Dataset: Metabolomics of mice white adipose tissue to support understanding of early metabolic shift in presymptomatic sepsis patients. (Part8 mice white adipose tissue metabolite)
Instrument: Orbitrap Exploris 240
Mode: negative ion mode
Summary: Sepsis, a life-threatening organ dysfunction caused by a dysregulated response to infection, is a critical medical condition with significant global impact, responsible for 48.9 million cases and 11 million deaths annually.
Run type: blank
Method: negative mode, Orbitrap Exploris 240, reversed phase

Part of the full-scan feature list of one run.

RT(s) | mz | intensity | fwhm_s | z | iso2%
723 | 152.978 | 2.6e4 | 12 | - | -
723 | 292.883 | 2.5e4 | 7 | - | -
723 | 278.890 | 4.9e4 | 210 | - | -
723 | 477.778 | 2.9e4 | 22 | - | -
723 | 180.919 | 2.8e4 | 7 | - | -
723 | 344.864 | 2.7e4 | 3 | - | -
723 | 722.793 | 2.6e4 | 7 | - | -
723 | 553.876 | 2.6e4 | 7 | - | -
724 | 204.897 | 3.5e4 | 7 | - | -
724 | 147.942 | 3.5e4 | 22 | - | -
724 | 340.203 | 3.2e4 | 5 | - | -
724 | 321.872 | 3.1e4 | 17 | - | -
724 | 591.761 | 3.0e4 | 7 | - | -
724 | 522.776 | 2.7e4 | 9 | - | -
724 | 174.961 | 2.7e4 | 8 | - | -
724 | 455.787 | 2.6e4 | 6 | - | -
724 | 489.826 | 4.4e4 | 50 | - | -
724 | 507.876 | 3.5e4 | 12 | - | -
724 | 333.865 | 3.3e4 | 7 | - | -
724 | 162.934 | 3.3e4 | 11 | - | -
724 | 208.977 | 3.0e4 | 6 | - | -
724 | 305.910 | 2.9e4 | 14 | - | -
725 | 102.933 | 6.3e4 | 4 | - | -
725 | 214.880 | 3.5e4 | 32 | - | -
725 | 101.981 | 3.4e4 | 5 | - | -
725 | 606.788 | 2.9e4 | 6 | - | -
726 | 319.890 | 3.6e4 | 10 | - | -
726 | 327.906 | 3.3e4 | 22 | - | -
726 | 181.907 | 3.1e4 | 5 | - | -
726 | 324.846 | 2.9e4 | 5 | - | -
726 | 261.901 | 2.4e4 | 5 | - | -
726 | 231.871 | 3.8e4 | 24 | - | -
726 | 293.179 | 3.3e4 | 14 | - | -
726 | 260.902 | 2.6e4 | 10 | - | -
727 | 294.880 | 4.2e4 | 37 | - | -
727 | 517.779 | 4.2e4 | 24 | - | -
727 | 608.735 | 3.1e4 | 16 | - | -
727 | 195.854 | 2.8e4 | 5 | - | -
727 | 339.858 | 2.8e4 | 3 | - | -
728 | 541.824 | 4.1e4 | 11 | - | -
728 | 171.947 | 3.8e4 | 5 | - | -
728 | 463.890 | 3.5e4 | 6 | - | -
728 | 154.974 | 3.2e4 | 6 | - | -
728 | 228.897 | 3.1e4 | 8 | - | -
728 | 654.806 | 4.5e4 | 20 | - | -
728 | 261.889 | 3.7e4 | 26 | - | -
728 | 305.870 | 3.6e4 | 22 | - | -
728 | 579.812 | 3.1e4 | 12 | - | -
728 | 230.905 | 2.9e4 | 10 | - | -
728 | 582.881 | 2.9e4 | 7 | - | -
728 | 337.876 | 2.6e4 | 13 | - | -
728 | 324.908 | 2.6e4 | 16 | - | -
729 | 102.933 | 8.2e4 | 5 | - | -
729 | 178.904 | 3.3e4 | 7 | - | -
729 | 256.868 | 3.1e4 | 24 | - | -
729 | 237.959 | 2.7e4 | 4 | - | -
730 | 285.853 | 3.7e4 | 24 | - | -
730 | 778.710 | 3.4e4 | 4 | - | -
730 | 507.835 | 3.4e4 | 5 | - | -
730 | 248.922 | 3.0e4 | 8 | - | -
730 | 321.889 | 2.8e4 | 5 | - | -
730 | 346.864 | 4.4e4 | 79 | - | -
730 | 309.857 | 4.3e4 | 49 | - | -
730 | 257.920 | 4.1e4 | 45 | - | -
730 | 426.103 | 2.7e4 | 9 | - | -
731 | 219.951 | 8.4e4 | 5 | - | -
731 | 241.914 | 5.5e4 | 19 | - | -
731 | 220.945 | 3.4e4 | 10 | - | -
731 | 216.870 | 3.1e4 | 12 | - | -
731 | 597.789 | 3.1e4 | 7 | - | -
731 | 201.866 | 2.9e4 | 8 | - | -
731 | 142.929 | 2.9e4 | 16 | - | -
731 | 119.033 | 2.8e4 | 7 | - | -
732 | 224.909 | 4.9e4 | 74 | - | -
732 | 134.047 | 4.1e4 | 119 | - | -
732 | 266.897 | 3.3e4 | 16 | - | -
732 | 203.074 | 3.1e4 | 22 | - | -
732 | 262.858 | 2.9e4 | 11 | - | -
732 | 231.871 | 4.7e4 | 91 | - | -
732 | 518.831 | 4.5e4 | 64 | - | -
732 | 538.802 | 3.8e4 | 11 | - | -
732 | 182.902 | 3.8e4 | 82 | - | -
732 | 756.742 | 3.3e4 | 9 | - | -
732 | 557.815 | 3.2e4 | 7 | - | -
732 | 472.812 | 2.6e4 | 7 | - | -
732 | 234.932 | 2.4e4 | 7 | - | -
732 | 432.182 | 2.4e4 | 6 | - | -
733 | 193.997 | 2.9e4 | 7 | - | -
733 | 602.765 | 2.8e4 | 7 | - | -
733 | 687.756 | 2.5e4 | 5 | - | -
734 | 189.940 | 3.2e4 | 18 | - | -
734 | 340.203 | 2.8e4 | 3 | - | -
734 | 630.763 | 3.1e4 | 3 | - | -
735 | 157.863 | 4.1e4 | 18 | - | -
735 | 176.949 | 3.9e4 | 33 | - | -
735 | 204.974 | 3.3e4 | 40 | - | -
735 | 174.952 | 3.1e4 | 44 | - | -
735 | 236.920 | 2.7e4 | 11 | - | -
735 | 404.954 | 2.6e4 | 5 | - | -
735 | 181.907 | 2.5e4 | 5 | - | -
736 | 102.934 | 8.5e4 | 7 | - | -
736 | 349.867 | 4.9e4 | 36 | - | -
736 | 164.895 | 4.7e4 | 149 | - | -
736 | 384.874 | 4.1e4 | 4 | - | -
736 | 131.944 | 3.7e4 | 12 | - | -
736 | 219.951 | 9.7e4 | 9 | - | -
736 | 582.881 | 3.7e4 | 16 | - | -
736 | 748.725 | 3.4e4 | 8 | - | -
736 | 369.877 | 3.0e4 | 7 | - | -
736 | 611.718 | 3.0e4 | 28 | - | -
736 | 333.865 | 3.0e4 | 12 | - | -
737 | 260.917 | 5.3e4 | 45 | - | -
737 | 306.908 | 3.6e4 | 27 | - | -
737 | 451.808 | 3.5e4 | 53 | - | -
737 | 450.842 | 3.2e4 | 51 | - | -
737 | 463.891 | 3.2e4 | 3 | - | -
737 | 320.833 | 2.8e4 | 16 | - | -
737 | 248.922 | 2.6e4 | 7 | - | -
738 | 214.880 | 3.1e4 | 6 | - | -
738 | 860.678 | 2.5e4 | 3 | - | -
738 | 102.933 | 7.0e4 | 4 | - | -
739 | 147.935 | 3.6e4 | 13 | - | -
739 | 228.897 | 3.6e4 | 4 | - | -
739 | 306.859 | 3.1e4 | 10 | - | -
739 | 585.819 | 2.6e4 | 7 | - | -
740 | 342.854 | 4.3e4 | 76 | - | -
740 | 624.707 | 3.9e4 | 48 | - | -
740 | 390.873 | 3.7e4 | 8 | - | -
740 | 402.851 | 2.7e4 | 4 | - | -
740 | 130.940 | 2.7e4 | 8 | - | -
740 | 159.008 | 2.5e4 | 4 | - | -
740 | 350.858 | 2.4e4 | 3 | - | -
740 | 616.769 | 3.9e4 | 10 | - | -
740 | 101.981 | 3.5e4 | 10 | - | -
740 | 119.033 | 3.3e4 | 5 | - | -
740 | 221.843 | 3.1e4 | 7 | - | -
740 | 483.791 | 2.5e4 | 7 | - | -
741 | 407.879 | 4.1e4 | 28 | - | -
741 | 348.839 | 3.7e4 | 10 | - | -
741 | 214.926 | 3.3e4 | 16 | - | -
741 | 526.810 | 3.2e4 | 4 | - | -
741 | 790.694 | 3.0e4 | 7 | - | -
741 | 312.837 | 3.0e4 | 6 | - | -
741 | 75.009 | 2.9e4 | 5 | - | -
741 | 148.939 | 2.8e4 | 6 | - | -
741 | 162.933 | 2.8e4 | 9 | - | -
742 | 238.858 | 3.3e4 | 9 | - | -
742 | 253.965 | 3.0e4 | 4 | - | -
742 | 256.921 | 2.7e4 | 7 | - | -
742 | 816.711 | 2.6e4 | 7 | - | -
742 | 556.791 | 2.4e4 | 7 | - | -
742 | 158.893 | 3.9e4 | 39 | - | -
742 | 147.939 | 3.5e4 | 3 | - | -
742 | 550.799 | 3.5e4 | 36 | - | -
742 | 186.853 | 2.7e4 | 5 | - | -
742 | 318.871 | 2.6e4 | 6 | - | -
742 | 597.791 | 2.5e4 | 6 | - | -
743 | 219.951 | 8.8e4 | 4 | - | -
743 | 617.767 | 4.0e4 | 26 | - | -
743 | 778.711 | 3.6e4 | 26 | - | -
743 | 690.749 | 2.9e4 | 12 | - | -
744 | 539.826 | 3.5e4 | 14 | - | -
744 | 262.888 | 3.1e4 | 5 | - | -
744 | 193.997 | 2.7e4 | 6 | - | -
745 | 223.901 | 1.1e5 | 15 | - | -
745 | 102.933 | 9.3e4 | 7 | - | -
745 | 328.890 | 3.0e4 | 7 | - | -
745 | 337.876 | 2.8e4 | 9 | - | -
745 | 237.959 | 2.6e4 | 7 | - | -
745 | 672.780 | 4.6e4 | 72 | - | -
745 | 343.893 | 3.6e4 | 12 | - | -
745 | 327.906 | 3.1e4 | 7 | - | -
746 | 171.947 | 4.2e4 | 9 | - | -
746 | 251.915 | 4.0e4 | 45 | - | -
746 | 114.949 | 3.7e4 | 14 | - | -
746 | 538.802 | 3.1e4 | 8 | - | -
746 | 202.929 | 3.1e4 | 3 | - | -
746 | 367.877 | 3.0e4 | 33 | - | -
746 | 630.764 | 2.8e4 | 6 | - | -
746 | 418.846 | 2.8e4 | 7 | - | -
746 | 472.812 | 2.5e4 | 10 | - | -
747 | 478.777 | 5.1e4 | 9 | - | -
747 | 305.870 | 4.4e4 | 59 | - | -
747 | 679.706 | 3.4e4 | 8 | - | -
747 | 324.908 | 3.2e4 | 9 | - | -
747 | 258.890 | 3.0e4 | 9 | - | -
747 | 102.934 | 7.8e4 | 12 | - | -
747 | 402.867 | 4.4e4 | 166 | - | -
747 | 314.848 | 4.2e4 | 9 | - | -
747 | 519.778 | 3.8e4 | 50 | - | -
747 | 208.977 | 3.1e4 | 7 | - | -
747 | 522.777 | 2.8e4 | 18 | - | -
748 | 263.866 | 4.8e4 | 99 | - | -
748 | 189.940 | 4.3e4 | 14 | - | -
748 | 357.922 | 4.1e4 | 22 | - | -
748 | 124.891 | 3.7e4 | 14 | - | -
748 | 309.857 | 3.1e4 | 10 | - | -
748 | 348.839 | 3.0e4 | 24 | - | -
748 | 657.717 | 2.9e4 | 10 | - | -
749 | 154.974 | 3.6e4 | 18 | - | -
